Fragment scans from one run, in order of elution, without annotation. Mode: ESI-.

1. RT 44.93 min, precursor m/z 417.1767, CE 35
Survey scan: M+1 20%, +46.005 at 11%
strong (>30%): 390.0226 385.3207 361.1291 356.4106 355.2145 241.0194 175.0329 167.0387 152.0324
medium (5-30%): 399.3726 389.3023 387.3506 375.2780 360.4122 345.3800 329.3078 319.0577 255.2068 249.0567 243.0383 223.0691 208.9045 204.0090 187.0477 178.9423 161.8255 160.1272 123.0340

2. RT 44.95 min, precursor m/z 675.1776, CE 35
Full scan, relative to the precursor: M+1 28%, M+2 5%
strong (>30%): 659.3006 658.4996 633.2468 617.3019 590.4896 518.2377 269.1375
medium (5-30%): 645.3951 644.5464 640.3115 632.2230 631.4385 629.4705 615.4055 614.5807 600.6004 596.3723 586.3302 585.2380 564.3367 563.1705 561.4207 557.5746 532.3447 529.5325 515.3743 514.2007 513.2077 511.2093 446.8892 421.9876 385.0402 383.8246 353.1998 299.3427 271.3408

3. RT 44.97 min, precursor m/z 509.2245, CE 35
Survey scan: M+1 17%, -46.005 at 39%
strong (>30%): 463.2524 347.2513
medium (5-30%): 491.3939 441.3624 329.2706
weak (<5%): 478.7081 465.2881 449.3525 448.4523 447.0785 377.2856 333.1018

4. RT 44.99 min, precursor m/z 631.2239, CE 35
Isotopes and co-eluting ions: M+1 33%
strong (>30%): 613.4114 587.3118 573.3627 571.2313 563.2471 447.1236 417.1948
medium (5-30%): 599.3801 583.2233 568.1191 555.3680 550.5535 549.8521 545.3921 523.2964 511.3458 503.1460 498.3179 487.1639 468.3710 467.2106 454.9818 429.0599 407.3401 405.2531 399.1840 389.3828 387.0743 377.1980 373.2313 292.3660 234.9482 217.2026
weak (<5%): 509.3826 462.1758 292.9908

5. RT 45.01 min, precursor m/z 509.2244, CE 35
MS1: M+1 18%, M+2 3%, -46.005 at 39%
strong (>30%): 491.2935 463.3231 347.3401
medium (5-30%): 449.3074 333.0649 329.3701
weak (<5%): 494.5128 492.1380 480.9540 473.4378 467.3887 465.1157 441.3503 437.1717 424.7314 423.0355 422.1566 407.3889 394.4140 377.4188 362.0817 361.2616 343.0696 327.3737 292.0655

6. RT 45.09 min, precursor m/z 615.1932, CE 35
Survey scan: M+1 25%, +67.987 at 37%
strong (>30%): 571.2167 553.2029 541.2474
medium (5-30%): 597.1875 417.2528 399.1553 373.2482
weak (<5%): 596.2675 570.5604 555.2817 285.1048 241.1693 215.1904

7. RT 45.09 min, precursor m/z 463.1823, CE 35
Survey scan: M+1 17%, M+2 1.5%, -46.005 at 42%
strong (>30%): 301.1122 235.0829 193.1083
medium (5-30%): 445.1631 403.1708 337.1018 331.1881 299.9955 293.0172 191.0367 175.0280 173.1048 160.9932
weak (<5%): 427.1261 419.1426 417.1953 416.2621 355.3826 343.1897 342.1545 341.1635 233.1227 220.8515 217.0548 215.0910 179.1496 162.8759 157.0013 142.9765

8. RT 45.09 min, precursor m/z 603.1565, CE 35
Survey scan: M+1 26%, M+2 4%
strong (>30%): 559.2758 447.2407 429.1799
medium (5-30%): 585.3958 557.2734 417.1962 403.2284 399.1117 315.1855 271.1599
weak (<5%): 584.4665 555.7386 541.6666 527.1882 515.3510 513.4267 498.9453 471.3760 470.6860 457.1393 418.3147 411.3060 357.2055 316.0639 297.1082 203.0665 173.2171

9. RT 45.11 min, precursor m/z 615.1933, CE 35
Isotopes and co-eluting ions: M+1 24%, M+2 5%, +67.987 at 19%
strong (>30%): 571.3083 553.2326 541.2817
medium (5-30%): 597.2878 417.2023 399.2480 373.2368
weak (<5%): 596.1197 555.1666 285.1772 241.1594 215.1395

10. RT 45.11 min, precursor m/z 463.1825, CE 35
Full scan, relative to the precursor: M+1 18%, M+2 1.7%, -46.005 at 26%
strong (>30%): 337.1523 301.0439 235.0084 193.0471
medium (5-30%): 445.2287 403.1133 331.2898 300.0972 293.2153 232.9830 191.0292 174.9936 173.0578 161.0198 148.9738
weak (<5%): 427.3089 417.3990 371.9786 367.3869 355.2577 345.3071 343.2229 342.3835 341.1149 282.1502 251.0095 220.9704 217.1509 214.8882 163.0662 156.9731 151.0077 131.0417

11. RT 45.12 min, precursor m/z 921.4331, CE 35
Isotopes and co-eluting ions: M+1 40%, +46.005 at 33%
strong (>30%): 903.3378 877.1907 745.4702
medium (5-30%): 889.2239 874.9775 831.3052 825.3345 821.2457 817.4123 797.4326 792.1654 744.1619 743.2563 741.2258 737.7318 724.7964 693.3652 677.4029 639.0194 638.2281 595.2224 581.3881 565.2956 541.2186 507.6171 503.1057 431.4502 359.0255 336.2109 311.0905

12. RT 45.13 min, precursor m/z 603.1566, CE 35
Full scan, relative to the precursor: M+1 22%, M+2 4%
strong (>30%): 559.2430 447.2188 429.1984
medium (5-30%): 585.1901 557.1199 417.2054 403.0957 399.2108 315.0521 173.0635
weak (<5%): 584.4885 527.2676 471.1979 457.3354 297.0671 271.0292 207.1056

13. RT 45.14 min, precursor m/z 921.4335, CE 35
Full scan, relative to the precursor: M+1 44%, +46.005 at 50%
strong (>30%): 903.4247 825.4359 789.4162 748.9479 745.5181 567.5704 507.4501 444.4678
medium (5-30%): 889.2901 885.4878 877.6589 875.2224 859.2274 823.6184 801.3301 798.7816 759.4590 744.5764 741.6553 723.4448 677.0869 627.0968 580.5529 531.5470 529.3110 503.4075

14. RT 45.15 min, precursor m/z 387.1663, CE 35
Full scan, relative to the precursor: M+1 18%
strong (>30%): 225.0774 181.1112
weak (<5%): 369.2602 345.2273 327.1987 163.1935

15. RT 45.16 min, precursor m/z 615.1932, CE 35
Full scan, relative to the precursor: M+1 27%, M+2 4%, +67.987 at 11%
strong (>30%): 572.3187 554.3790 542.2945 541.1691
medium (5-30%): 598.3362 571.2282 553.4407 418.2167 417.1838 400.2849 399.1794 374.2693 373.1941
weak (<5%): 597.2814 355.2570 286.2222 285.0685 242.1761 241.0809 215.2478

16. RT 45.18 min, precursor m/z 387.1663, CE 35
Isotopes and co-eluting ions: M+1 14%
strong (>30%): 225.0161 181.1158
weak (<5%): 369.1262 345.1541 343.1231 327.1813 163.0982

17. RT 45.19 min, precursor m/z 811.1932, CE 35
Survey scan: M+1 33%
strong (>30%): 768.2959
medium (5-30%): 767.4648
weak (<5%): 793.2183 635.2101

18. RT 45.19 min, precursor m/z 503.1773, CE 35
strong (>30%): 371.3092
medium (5-30%): 457.2177 161.0166
weak (<5%): 293.1646 233.1215 209.2513

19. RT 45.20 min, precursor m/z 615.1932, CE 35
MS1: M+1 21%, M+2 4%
strong (>30%): 572.3602 554.3367 542.2202 541.2397
medium (5-30%): 598.2967 571.2703 553.2319 418.2920 417.1100 400.1589 399.1750 374.2466 373.1779
weak (<5%): 597.1982 286.2957 285.2247 241.1764 215.1896

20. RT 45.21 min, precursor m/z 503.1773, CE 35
strong (>30%): 371.2511
medium (5-30%): 457.1410 161.0180
weak (<5%): 293.1884 233.1111 209.2215 158.9823

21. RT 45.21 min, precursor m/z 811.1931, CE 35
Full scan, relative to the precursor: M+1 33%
strong (>30%): 768.1414
weak (<5%): 794.3594 793.3607 635.4017

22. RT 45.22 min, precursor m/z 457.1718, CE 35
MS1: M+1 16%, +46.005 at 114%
strong (>30%): 293.1733
medium (5-30%): 233.1123 191.0715 148.8882
weak (<5%): 439.2633 413.2095 160.8884 131.0871

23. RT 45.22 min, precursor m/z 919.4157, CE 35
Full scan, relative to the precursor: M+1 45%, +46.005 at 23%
strong (>30%): 883.2460 875.3156 743.4398
medium (5-30%): 901.2500 900.6423 859.3945 857.4078 792.3031 761.4360 756.5822 739.3569 715.5494 648.9859 599.1747
weak (<5%): 887.4623 839.5364 833.1056 801.4701 788.2772 753.3057 725.8876 713.0550 626.1590 562.9542 487.2239 417.3575 339.3395

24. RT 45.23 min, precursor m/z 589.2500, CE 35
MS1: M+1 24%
strong (>30%): 571.3403
medium (5-30%): 555.3216
weak (<5%): 573.2982 529.2265 493.2791 479.3041 469.3196

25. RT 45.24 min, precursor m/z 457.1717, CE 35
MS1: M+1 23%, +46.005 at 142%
strong (>30%): 293.1996
medium (5-30%): 233.1202 190.9333
weak (<5%): 438.9854 413.2498 397.1765 215.0688 162.9347 149.0170

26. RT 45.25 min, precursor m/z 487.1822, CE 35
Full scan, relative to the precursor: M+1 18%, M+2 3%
strong (>30%): 469.1386 427.2109
medium (5-30%): 451.2922 443.3323 425.1678 407.2444 369.3376 355.3106 192.9821 175.0679 157.0636
weak (<5%): 477.8240 442.0936 440.9890 440.2020 431.1057 401.2267 399.2141 366.7805 351.1984 343.3179 337.1231 335.8779 307.2517 305.1516 275.1700 260.9459 260.0727 233.2833 223.2528 205.0339 192.1415 180.9763 178.9081 173.1145 163.0728

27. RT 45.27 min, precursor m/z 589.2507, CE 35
strong (>30%): 571.3176
medium (5-30%): 555.3611
weak (<5%): 573.3819 493.3600 479.3134 469.2795

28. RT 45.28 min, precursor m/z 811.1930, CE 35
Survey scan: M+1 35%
strong (>30%): 767.1884

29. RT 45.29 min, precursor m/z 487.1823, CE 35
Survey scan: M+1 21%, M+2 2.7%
strong (>30%): 469.2590 427.2988
medium (5-30%): 451.0881 443.3217 425.1777 407.3528 369.1927 355.1326 325.2148 193.0919 179.0349 175.0477 173.0593 156.9326
weak (<5%): 441.2405 439.3473 437.1906 429.2281 401.2781 399.2816 381.3357 349.2619 337.2411 323.2094 315.1184 311.0676 307.2532 295.2031 279.1190 277.0992 234.9276 217.1599 190.8618 171.1855 169.1709 161.0415

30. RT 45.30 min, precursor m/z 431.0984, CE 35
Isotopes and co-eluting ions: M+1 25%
strong (>30%): 269.0889
weak (<5%): 311.1849

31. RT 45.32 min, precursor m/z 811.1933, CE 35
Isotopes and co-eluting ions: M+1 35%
strong (>30%): 767.1920

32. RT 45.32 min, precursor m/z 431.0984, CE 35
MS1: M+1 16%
strong (>30%): 269.0364
weak (<5%): 311.1336

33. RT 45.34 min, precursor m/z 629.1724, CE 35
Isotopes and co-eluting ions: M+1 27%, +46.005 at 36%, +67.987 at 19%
strong (>30%): 611.2049 585.2338 569.1277 525.2990 425.2343
medium (5-30%): 599.0917 596.5793 582.3148 573.6009 572.9791 542.0109 541.1369 523.0087 522.1024 511.1157 509.4973 508.3618 490.1999 481.2665 466.4459 446.2202 445.1985 441.3236 429.3776 417.2115 411.4579 409.3295 401.3002 398.8082 359.1821 330.9811 329.2954 291.2015 271.2768 234.8174 211.1682

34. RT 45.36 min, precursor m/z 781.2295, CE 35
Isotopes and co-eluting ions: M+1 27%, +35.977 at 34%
strong (>30%): 737.3017
medium (5-30%): 736.6691
weak (<5%): 763.3204 695.2958 691.0328 536.0397 533.2405 402.9851 332.1411

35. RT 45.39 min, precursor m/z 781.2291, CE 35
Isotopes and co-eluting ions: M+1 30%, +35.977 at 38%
strong (>30%): 737.1916
weak (<5%): 762.9636 736.1640 691.3284 535.8375 533.2094 475.2515 403.2888 332.2239

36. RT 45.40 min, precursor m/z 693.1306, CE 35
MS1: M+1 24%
strong (>30%): 675.3459 649.1238 633.3155
medium (5-30%): 674.4243 663.3235 661.2857 660.4610 643.3495 601.4787 583.2951 517.0514
weak (<5%): 671.4938 657.2822 656.6785 645.2375 632.3886 631.4297 625.4937 621.1459 618.3462 615.3307 603.3703 600.8051 599.0684 574.9899 569.5140 559.3541 557.3122 549.3564 536.4660 521.3313 513.4550 453.0770 417.2940 342.2681 335.2136

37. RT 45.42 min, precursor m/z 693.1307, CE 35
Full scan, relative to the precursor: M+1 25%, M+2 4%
strong (>30%): 649.1942
medium (5-30%): 675.3206 661.2382
weak (<5%): 643.2382 633.3006 601.2901 536.3163 269.1075

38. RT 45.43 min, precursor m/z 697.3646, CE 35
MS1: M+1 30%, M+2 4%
strong (>30%): 679.3816 521.3638
medium (5-30%): 678.4008 667.4360 661.3985 652.9946 637.4039 520.0971 359.3740
weak (<5%): 666.7288 664.7789 649.3205 636.3203 635.4317 634.5833 620.9919 617.4849 616.4498 609.3823 608.4001 591.4124 579.3574 575.2629 565.1899 564.2655 563.2111 561.5046 560.7772 503.4678 501.4400 491.4275 363.2433 357.3961 341.3448 337.2328 329.2567

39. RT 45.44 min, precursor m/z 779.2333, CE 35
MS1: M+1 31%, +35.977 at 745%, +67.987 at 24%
strong (>30%): 735.1931
weak (<5%): 761.4003 760.4553 693.4263 689.0618 661.2592 659.2378 646.8157 602.9641 563.2680 534.0657 531.2079 429.2104 401.1409 330.1768

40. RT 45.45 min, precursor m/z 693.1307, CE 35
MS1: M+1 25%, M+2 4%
strong (>30%): 675.1992 661.3058 643.1918 633.3011
medium (5-30%): 676.2235 650.2068 649.4196 601.1577 517.1775
weak (<5%): 663.3051 657.4161 656.7763 645.3652 634.1492 632.2582 631.4528 628.3093 625.2567 619.1686 617.4438 615.1536 603.2982 599.3693 593.4752 591.3991 583.3712 576.1650 572.9941 562.2332 559.3594 551.3426 536.0463 531.0684 518.2032 337.2763 335.1019

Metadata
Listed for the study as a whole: Petroselinum crispum, blank sample
Acquired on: LTQ-FT (Thermo Fisher Scientific)
Sample: tissue: shoot; organism: Petroselinum crispum; cultivar: Paramount
Study: LC-MS analysis of parsley
Accession: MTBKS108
